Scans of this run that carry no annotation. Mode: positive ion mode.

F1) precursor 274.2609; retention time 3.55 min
M/Z | Abundance
70.0303 | 6
82.9089 | 3
84.9250 | 5
88.0419 | 10
98.9538 | 3
102.0606 | 7
105.0384 | 5
106.0583 | 6
145.0245 | 3
158.9005 | 6
160.9022 | 3
176.9161 | 4
194.9152 | 3
197.0835 | 3
230.2326 | 3
254.2290 | 5
256.2492 | 14
272.2535 | 4
274.2604 | 100

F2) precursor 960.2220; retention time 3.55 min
M/Z | Abundance
162.1191 | 6
325.2008 | 7
339.1826 | 85
340.1807 | 5
341.2001 | 35
343.2198 | 6
357.1933 | 21
358.1998 | 11
644.0114 | 100
645.0126 | 21
898.9492 | 5

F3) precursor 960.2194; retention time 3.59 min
M/Z | Abundance
325.2029 | 6
327.2162 | 6
337.1678 | 6
339.1826 | 36
340.1879 | 14
341.1957 | 11
357.1913 | 5
358.1995 | 4
360.8720 | 4
644.0121 | 100
645.0123 | 6

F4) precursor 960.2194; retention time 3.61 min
M/Z | Abundance
80.9134 | 5
288.9070 | 5
323.1844 | 5
325.2117 | 6
339.1837 | 66
340.1901 | 10
341.1982 | 27
342.1983 | 10
343.1814 | 6
343.2125 | 10
344.2154 | 4
357.1983 | 9
644.0107 | 100
645.0189 | 17
748.7411 | 5

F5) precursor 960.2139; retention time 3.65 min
M/Z | Abundance
90.9444 | 6
325.2013 | 11
338.1735 | 7
339.1829 | 89
340.1832 | 15
341.1982 | 33
342.2004 | 5
343.2131 | 8
357.1855 | 7
358.1951 | 7
578.7776 | 4
644.0096 | 100
645.0159 | 23
646.0276 | 5
661.7559 | 5
723.7637 | 4

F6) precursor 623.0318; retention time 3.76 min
M/Z | Abundance
289.9309 | 5
290.9158 | 4
291.9272 | 5
331.9443 | 9
333.9416 | 4
351.9511 | 8
393.9647 | 16
413.9702 | 11
415.9655 | 11
455.9831 | 19
457.9797 | 4
475.9911 | 21
477.9860 | 34
540.0040 | 81
541.0067 | 9
558.0162 | 26
623.0314 | 100

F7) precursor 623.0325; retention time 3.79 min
M/Z | Abundance
287.9350 | 4
289.9315 | 5
290.9143 | 4
291.9272 | 4
331.9452 | 10
333.9391 | 4
351.9513 | 7
353.9476 | 4
393.9638 | 17
413.9705 | 10
415.9667 | 11
455.9843 | 14
457.9805 | 4
475.9892 | 17
477.9855 | 31
478.9829 | 4
540.0047 | 81
541.0056 | 10
558.0154 | 27
623.0314 | 100

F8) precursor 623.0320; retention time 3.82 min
M/Z | Abundance
289.9304 | 6
331.9455 | 7
351.9526 | 9
353.9471 | 4
393.9639 | 18
413.9726 | 9
415.9651 | 11
455.9835 | 17
457.9817 | 5
475.9908 | 17
477.9849 | 27
478.9841 | 4
540.0040 | 82
541.0071 | 11
558.0147 | 25
559.0197 | 4
623.0320 | 100

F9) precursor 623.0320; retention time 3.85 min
M/Z | Abundance
289.9314 | 4
291.9271 | 4
331.9437 | 8
351.9502 | 6
353.9476 | 5
373.9561 | 4
393.9645 | 16
413.9705 | 11
415.9662 | 11
455.9833 | 14
457.9811 | 4
475.9902 | 15
477.9859 | 32
478.9821 | 4
540.0040 | 83
541.0062 | 9
558.0148 | 24
623.0317 | 100

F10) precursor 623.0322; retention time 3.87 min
M/Z | Abundance
269.9218 | 4
287.9359 | 4
289.9312 | 7
331.9436 | 11
351.9511 | 6
393.9638 | 19
395.9579 | 4
413.9709 | 14
415.9658 | 13
455.9831 | 19
457.9774 | 6
475.9894 | 20
477.9869 | 33
478.9832 | 4
540.0036 | 86
541.0065 | 11
558.0153 | 25
559.0194 | 4
623.0316 | 100

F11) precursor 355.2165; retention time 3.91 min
M/Z | Abundance
84.9278 | 5
107.0559 | 5
119.0593 | 8
144.9656 | 9
179.0484 | 5
185.0323 | 6
188.8928 | 6
220.9242 | 7
223.1287 | 9
276.8777 | 6
353.2127 | 5
355.2149 | 100

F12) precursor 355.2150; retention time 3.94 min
M/Z | Abundance
119.0568 | 6
231.1191 | 6
257.0254 | 6
315.1834 | 5
353.1615 | 6
355.2130 | 100

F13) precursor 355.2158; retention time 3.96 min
M/Z | Abundance
206.9429 | 5
210.9491 | 5
234.8821 | 5
255.1143 | 5
260.9651 | 5
272.0066 | 5
353.1659 | 5
355.2153 | 100

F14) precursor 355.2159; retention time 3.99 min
M/Z | Abundance
98.9536 | 5
136.9762 | 5
145.0786 | 7
158.9427 | 4
175.0335 | 5
202.0869 | 5
342.1722 | 4
355.2138 | 100

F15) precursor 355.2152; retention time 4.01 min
M/Z | Abundance
98.9561 | 8
150.9831 | 7
196.9329 | 7
220.9211 | 5
226.9565 | 7
231.1209 | 5
238.9038 | 6
355.2166 | 100

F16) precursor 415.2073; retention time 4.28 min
M/Z | Abundance
106.0357 | 5
119.0579 | 100
120.0603 | 16
135.0581 | 7
136.0564 | 6
145.0239 | 7
145.0719 | 5
190.9896 | 5
233.1491 | 5
310.9002 | 5
330.9063 | 8
353.1963 | 6
355.2150 | 14

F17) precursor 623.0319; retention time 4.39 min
M/Z | Abundance
289.9311 | 5
290.9170 | 4
291.9276 | 4
329.9490 | 4
331.9443 | 9
351.9522 | 9
353.9484 | 4
393.9641 | 18
413.9701 | 12
415.9663 | 11
455.9829 | 16
457.9799 | 5
475.9895 | 20
477.9859 | 31
478.9861 | 4
540.0044 | 86
541.0088 | 11
558.0151 | 29
623.0310 | 100

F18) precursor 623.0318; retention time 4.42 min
M/Z | Abundance
269.9243 | 4
289.9302 | 5
331.9435 | 9
351.9505 | 7
393.9628 | 17
413.9716 | 10
415.9670 | 10
455.9831 | 14
457.9801 | 6
475.9902 | 17
477.9852 | 28
540.0034 | 77
541.0089 | 11
558.0154 | 25
623.0313 | 100

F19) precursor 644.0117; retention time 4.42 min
M/Z | Abundance
97.0713 | 11
121.0737 | 7
126.0036 | 8
262.2380 | 25
264.2539 | 71
265.2595 | 8
280.2502 | 28
324.2788 | 5
325.2031 | 29
327.2192 | 12
328.2233 | 6
339.1808 | 10
341.2020 | 20
343.2124 | 6
404.8949 | 8
437.1828 | 9
464.7993 | 5
465.0699 | 5
500.4800 | 46
501.4819 | 11
502.4935 | 84
503.5024 | 29
518.4915 | 29
519.4984 | 6
520.5063 | 100
521.5088 | 32
522.5196 | 11
644.0070 | 27

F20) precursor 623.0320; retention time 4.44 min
M/Z | Abundance
289.9317 | 5
331.9443 | 8
351.9520 | 6
353.9491 | 5
393.9643 | 16
413.9715 | 10
415.9658 | 12
455.9825 | 16
457.9798 | 5
475.9888 | 18
477.9856 | 32
478.9865 | 4
540.0035 | 77
541.0073 | 8
558.0165 | 26
623.0325 | 100

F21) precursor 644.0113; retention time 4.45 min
M/Z | Abundance
95.0530 | 8
121.0722 | 7
126.0035 | 6
136.9761 | 8
149.1083 | 7
262.2418 | 9
264.2542 | 76
265.2574 | 11
280.2499 | 28
281.2599 | 7
324.2719 | 12
325.2004 | 14
327.2208 | 24
339.1841 | 19
341.1967 | 20
343.1394 | 7
437.1896 | 11
477.0010 | 6
500.4836 | 35
501.4803 | 11
502.4941 | 89
503.5053 | 32
504.5014 | 6
518.4902 | 21
519.4935 | 8
520.5046 | 100
521.5082 | 33
644.0106 | 45

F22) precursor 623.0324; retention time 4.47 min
M/Z | Abundance
289.9309 | 5
331.9459 | 8
351.9507 | 7
353.9452 | 4
393.9641 | 17
413.9733 | 12
415.9675 | 9
455.9831 | 17
457.9826 | 4
475.9897 | 17
477.9856 | 32
478.9826 | 4
540.0042 | 77
541.0087 | 9
558.0147 | 27
623.0319 | 100

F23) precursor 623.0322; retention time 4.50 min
M/Z | Abundance
269.9236 | 4
289.9304 | 6
290.9141 | 4
331.9440 | 11
351.9514 | 7
353.9490 | 6
393.9645 | 20
413.9713 | 12
415.9674 | 10
455.9825 | 17
457.9801 | 5
475.9902 | 19
477.9859 | 35
540.0046 | 84
541.0045 | 10
558.0147 | 26
559.0169 | 4
623.0320 | 100

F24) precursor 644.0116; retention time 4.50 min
M/Z | Abundance
109.0704 | 6
121.0731 | 16
227.1096 | 8
262.2391 | 21
264.2552 | 77
265.2602 | 6
280.2537 | 23
281.2533 | 7
323.1909 | 6
324.2786 | 5
324.8913 | 6
325.2002 | 15
325.2793 | 9
326.2068 | 12
327.2200 | 19
339.1866 | 14
341.1994 | 19
372.2559 | 6
437.1878 | 10
500.4835 | 15
501.4785 | 7
502.4915 | 100
503.5001 | 25
518.4960 | 18
519.4997 | 7
520.5070 | 79
521.5080 | 34
644.0121 | 39

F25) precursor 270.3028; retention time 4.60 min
M/Z | Abundance
99.0137 | 1
102.0959 | 5
109.0712 | 2
120.0588 | 1
121.0738 | 1
133.0746 | 2
135.0898 | 1
143.0613 | 1
145.0743 | 1
154.9169 | 1
168.9249 | 1
168.9979 | 1
184.1900 | 1
186.2014 | 37
187.2022 | 3
188.2118 | 1
211.0779 | 1
226.2363 | 1
270.3022 | 100

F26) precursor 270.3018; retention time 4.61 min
M/Z | Abundance
95.0550 | 1
98.9526 | 1
102.0986 | 1
105.0406 | 1
121.0743 | 1
131.0574 | 1
133.0763 | 1
184.1905 | 2
185.1124 | 1
186.2013 | 32
187.2053 | 3
226.2346 | 1
270.3020 | 100

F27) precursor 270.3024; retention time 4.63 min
M/Z | Abundance
81.0378 | 1
85.0662 | 2
102.0965 | 3
105.0398 | 1
107.0531 | 1
114.0995 | 1
184.1877 | 3
186.2009 | 34
187.2039 | 4
226.2359 | 1
270.3022 | 100

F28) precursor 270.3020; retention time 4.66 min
M/Z | Abundance
102.0615 | 1
102.0980 | 2
114.0988 | 1
159.0955 | 2
184.1854 | 4
186.2009 | 37
187.2043 | 2
226.2361 | 1
270.3019 | 100

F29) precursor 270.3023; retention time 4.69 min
M/Z | Abundance
81.0344 | 1
85.0678 | 1
98.9564 | 1
102.0974 | 3
114.0991 | 1
116.9700 | 1
145.0238 | 1
145.0778 | 1
181.0304 | 1
184.1865 | 3
186.2012 | 34
187.2036 | 3
226.2354 | 1
270.3021 | 100

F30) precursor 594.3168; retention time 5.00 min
M/Z | Abundance
75.0095 | 4
98.9548 | 10
154.9871 | 100
155.9879 | 4
172.9991 | 36
177.0691 | 4
211.0187 | 6
234.9596 | 33
235.9613 | 4
236.9642 | 4
252.9725 | 70
253.9774 | 7
254.9765 | 5
278.0141 | 6
279.1150 | 5
295.1407 | 4
299.2785 | 11
324.8897 | 3
379.2537 | 17
380.2666 | 5
381.2590 | 4
397.2642 | 8
398.2797 | 4
533.2615 | 10
551.2710 | 21
552.2758 | 7
553.2824 | 4
594.3163 | 12

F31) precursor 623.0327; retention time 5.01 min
M/Z | Abundance
289.9339 | 4
290.9162 | 4
291.9282 | 4
331.9444 | 11
333.9403 | 4
351.9526 | 8
353.9471 | 5
373.9577 | 4
393.9630 | 18
413.9714 | 13
415.9668 | 11
455.9840 | 18
457.9813 | 5
475.9899 | 18
477.9852 | 33
478.9868 | 5
540.0045 | 89
541.0063 | 9
558.0151 | 27
559.0165 | 4
623.0317 | 100

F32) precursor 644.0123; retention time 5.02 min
M/Z | Abundance
79.0235 | 4
95.0537 | 4
123.0908 | 4
126.0037 | 4
135.0904 | 12
262.2377 | 9
263.2437 | 4
264.2547 | 89
265.2555 | 11
280.2512 | 32
281.2555 | 17
325.2033 | 11
327.2223 | 13
339.1850 | 4
341.1977 | 9
461.3153 | 4
500.4790 | 22
501.4854 | 9
502.4952 | 99
503.4987 | 39
504.5034 | 4
518.4944 | 19
519.4943 | 6
520.5068 | 100
521.5085 | 40
522.5128 | 5
627.5311 | 6
644.0073 | 20

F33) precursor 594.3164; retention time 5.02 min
M/Z | Abundance
85.0667 | 3
98.9534 | 21
116.9676 | 3
127.1201 | 3
136.9723 | 2
142.0009 | 4
154.9866 | 100
155.9922 | 3
172.9988 | 22
178.9262 | 3
198.0327 | 3
216.0453 | 5
216.9477 | 3
234.9604 | 39
235.9627 | 3
252.9728 | 65
253.9770 | 6
299.2817 | 12
300.2837 | 2
379.2538 | 19
380.2597 | 4
397.2611 | 7
398.2701 | 4
515.2521 | 5
533.2623 | 7
551.2737 | 21
552.2756 | 7
594.3137 | 13

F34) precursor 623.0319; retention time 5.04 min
M/Z | Abundance
269.9235 | 4
289.9314 | 7
290.9135 | 4
329.9485 | 4
331.9445 | 10
351.9521 | 7
353.9444 | 4
393.9639 | 16
413.9714 | 11
415.9676 | 11
455.9831 | 17
457.9789 | 7
475.9899 | 21
477.9856 | 32
478.9812 | 5
540.0044 | 84
541.0066 | 9
558.0144 | 28
623.0316 | 100

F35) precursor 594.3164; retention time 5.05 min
M/Z | Abundance
85.0683 | 2
98.9528 | 19
127.1215 | 2
142.0024 | 3
154.9864 | 100
155.9911 | 2
169.1723 | 2
172.9987 | 26
198.0351 | 4
216.0454 | 5
234.9614 | 41
252.9720 | 94
253.9747 | 4
254.9817 | 2
290.9846 | 2
299.2834 | 15
300.2881 | 2
379.2558 | 25
380.2549 | 4
397.2656 | 10
515.2505 | 6
533.2648 | 6
551.2717 | 21
552.2792 | 11
594.3127 | 8

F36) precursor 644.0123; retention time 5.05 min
M/Z | Abundance
97.0673 | 6
121.0717 | 5
126.0051 | 11
197.0590 | 6
223.0778 | 5
256.2455 | 12
262.2260 | 7
263.2416 | 7
264.2541 | 96
265.2595 | 21
266.2585 | 5
280.2498 | 33
281.2548 | 14
325.2065 | 18
327.2210 | 23
339.1874 | 10
340.1844 | 5
341.1957 | 8
500.4836 | 14
502.4959 | 100
503.4992 | 41
504.4935 | 5
518.4855 | 18
519.4996 | 12
520.5056 | 100
521.5091 | 35
522.5140 | 8
644.0047 | 29

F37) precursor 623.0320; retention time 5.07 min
M/Z | Abundance
269.9232 | 4
287.9344 | 4
289.9327 | 7
290.9159 | 4
329.9491 | 4
331.9439 | 9
351.9509 | 8
353.9468 | 4
393.9637 | 18
413.9695 | 12
415.9668 | 13
455.9836 | 15
457.9770 | 5
475.9905 | 17
477.9861 | 34
478.9846 | 4
540.0048 | 90
541.0081 | 10
558.0150 | 28
559.0182 | 4
623.0316 | 100

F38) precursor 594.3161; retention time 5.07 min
M/Z | Abundance
75.0089 | 6
85.0678 | 7
98.9525 | 34
99.0857 | 3
142.0023 | 3
154.9864 | 100
172.9989 | 25
198.0312 | 3
216.0458 | 6
216.9490 | 4
234.9615 | 39
252.9721 | 81
253.9782 | 3
299.2841 | 16
300.2871 | 4
309.0040 | 3
319.2226 | 2
379.2514 | 24
380.2628 | 4
392.8743 | 2
397.2695 | 3
515.2539 | 4
516.2491 | 3
533.2563 | 4
551.2751 | 25
552.2778 | 5
576.3098 | 2
594.3200 | 11

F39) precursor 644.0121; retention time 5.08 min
M/Z | Abundance
97.0699 | 6
123.0513 | 3
127.8299 | 3
256.2512 | 3
262.2388 | 16
264.2557 | 80
265.2590 | 14
269.0695 | 4
280.2501 | 35
281.2565 | 13
282.2647 | 4
297.1236 | 4
325.2053 | 9
326.2092 | 7
327.1838 | 4
339.1899 | 10
341.2003 | 5
500.4838 | 21
501.4838 | 9
502.4970 | 94
503.4985 | 32
518.4910 | 14
519.4954 | 11
520.5068 | 100
521.5101 | 37
522.5056 | 4
627.5148 | 4
644.0093 | 19

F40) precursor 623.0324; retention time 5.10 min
M/Z | Abundance
287.9360 | 4
289.9297 | 5
290.9152 | 3
291.9255 | 4
311.9357 | 4
331.9445 | 9
351.9509 | 7
353.9469 | 4
393.9638 | 18
413.9720 | 11
415.9678 | 13
455.9827 | 18
457.9798 | 5
475.9909 | 20
477.9856 | 33
540.0043 | 80
541.0060 | 9
558.0162 | 26
623.0323 | 100

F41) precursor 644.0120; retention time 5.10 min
M/Z | Abundance
95.0550 | 5
256.2517 | 3
262.2408 | 8
263.2396 | 5
264.2537 | 64
265.2598 | 19
280.2515 | 27
281.2546 | 6
325.1503 | 3
325.2045 | 8
326.2098 | 5
327.2219 | 14
328.2218 | 4
329.1978 | 4
339.1836 | 5
341.1950 | 7
342.2059 | 5
500.4774 | 17
501.4883 | 6
502.4969 | 98
503.5024 | 39
518.4883 | 16
519.4854 | 5
520.5078 | 100
521.5063 | 27
522.5167 | 4
641.5678 | 3
644.0073 | 10

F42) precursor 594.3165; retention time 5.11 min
M/Z | Abundance
98.9521 | 29
123.0143 | 10
142.0013 | 6
143.0082 | 5
154.9862 | 100
155.9926 | 6
172.9999 | 24
175.0072 | 5
216.0520 | 5
234.9595 | 63
252.9724 | 85
293.1268 | 5
299.2804 | 13
319.1002 | 5
325.2040 | 6
349.1909 | 8
379.2526 | 20
380.8934 | 5
381.2660 | 5
391.8445 | 5
397.2628 | 6
516.2469 | 5
551.2808 | 24
594.3132 | 8

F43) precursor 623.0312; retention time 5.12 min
M/Z | Abundance
125.9646 | 4
269.9244 | 5
289.9304 | 5
331.9437 | 8
351.9525 | 7
393.9657 | 16
413.9704 | 11
415.9672 | 11
455.9823 | 17
457.9793 | 5
475.9897 | 18
477.9850 | 34
478.9874 | 4
540.0049 | 79
541.0053 | 12
558.0156 | 27
623.0322 | 100

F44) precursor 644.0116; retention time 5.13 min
M/Z | Abundance
97.0684 | 4
111.0881 | 6
121.0760 | 5
123.0912 | 6
135.0895 | 4
256.2511 | 8
262.2380 | 14
264.2545 | 68
265.2570 | 34
280.2517 | 37
281.2568 | 9
325.2045 | 15
327.2184 | 12
339.1826 | 9
341.1963 | 12
500.4806 | 16
501.4765 | 9
502.4961 | 100
503.5004 | 47
504.5061 | 6
518.4912 | 16
519.4987 | 7
520.5065 | 98
521.5115 | 40
522.5146 | 6
627.5207 | 9
628.5361 | 5
644.0134 | 16

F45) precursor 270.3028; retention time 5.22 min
M/Z | Abundance
77.0037 | 4
81.0353 | 5
95.0537 | 6
98.9512 | 5
109.0696 | 4
110.0721 | 4
123.0872 | 6
130.0546 | 5
130.9790 | 5
135.0551 | 5
158.9035 | 5
159.0938 | 6
186.2013 | 40
187.2029 | 4
270.3024 | 100

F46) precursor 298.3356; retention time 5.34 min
M/Z | Abundance
71.0479 | 3
79.0185 | 3
81.0343 | 4
83.0510 | 3
91.0201 | 4
95.0214 | 4
102.0969 | 5
107.0554 | 3
109.0344 | 3
121.0784 | 3
128.0350 | 5
131.0580 | 3
133.0758 | 8
135.0893 | 3
143.0588 | 3
145.0768 | 6
149.0721 | 5
161.0717 | 4
162.9778 | 3
171.0945 | 4
175.0876 | 3
186.2013 | 65
187.2060 | 17
189.1066 | 5
217.1089 | 3
254.2688 | 7
296.2778 | 6
298.3348 | 100

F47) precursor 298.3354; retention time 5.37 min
M/Z | Abundance
71.0503 | 4
93.0375 | 3
102.0971 | 6
105.0404 | 6
107.0552 | 4
116.9722 | 3
119.0576 | 7
121.0745 | 5
123.0901 | 3
135.0582 | 3
143.0594 | 3
145.0758 | 7
147.0565 | 3
155.0594 | 3
159.0583 | 4
161.0757 | 4
163.0879 | 5
169.0793 | 3
174.0765 | 3
177.0693 | 4
184.1840 | 6
186.2019 | 58
187.2036 | 8
191.1218 | 4
211.1334 | 4
214.2360 | 3
254.2702 | 8
298.3357 | 100

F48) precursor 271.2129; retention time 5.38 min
M/Z | Abundance
81.0352 | 26
95.0544 | 40
105.0403 | 30
106.0564 | 25
121.0718 | 44
131.0571 | 24
147.0902 | 24
159.0969 | 27
161.1090 | 35
184.0987 | 25
184.1840 | 38
186.1998 | 100
186.9027 | 32
199.1275 | 26

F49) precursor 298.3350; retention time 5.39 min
M/Z | Abundance
81.0364 | 2
91.0211 | 4
93.0366 | 3
95.0547 | 3
105.0402 | 5
119.0579 | 5
121.0730 | 3
133.0768 | 3
135.0596 | 2
142.0513 | 2
145.0757 | 5
147.0574 | 4
147.0937 | 3
157.0775 | 4
159.0932 | 5
161.0711 | 2
171.0956 | 3
173.0705 | 3
184.1879 | 5
185.1120 | 3
186.2004 | 55
187.0550 | 2
187.2057 | 8
196.1048 | 3
199.0946 | 2
213.1095 | 3
254.2757 | 9
298.3359 | 100

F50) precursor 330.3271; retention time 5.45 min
M/Z | Abundance
88.0425 | 6
91.0221 | 5
95.0557 | 3
97.0337 | 3
98.9565 | 4
105.0402 | 4
106.0566 | 3
121.0009 | 3
121.0792 | 2
133.0750 | 4
145.0239 | 3
149.0704 | 2
157.0795 | 4
159.0950 | 3
173.1124 | 3
175.0900 | 2
177.0694 | 3
227.1636 | 5
240.9810 | 2
286.2966 | 3
312.3139 | 22
330.3257 | 100

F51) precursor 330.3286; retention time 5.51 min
M/Z | Abundance
84.9268 | 6
88.0430 | 6
106.0598 | 7
121.0744 | 6
123.0095 | 7
131.0606 | 5
133.0740 | 9
135.0932 | 5
137.0702 | 6
140.0414 | 6
145.0756 | 14
147.0896 | 9
157.0792 | 5
159.0560 | 11
173.1103 | 7
180.0752 | 7
185.1133 | 5
215.0896 | 9
255.1066 | 6
312.3175 | 12
330.3268 | 100

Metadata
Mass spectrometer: maXis
Method: C18 reverse phase, ESI positive, maXis
Run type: blank
Data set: Sarcophyton coral samples from Palau
Keywords: coral
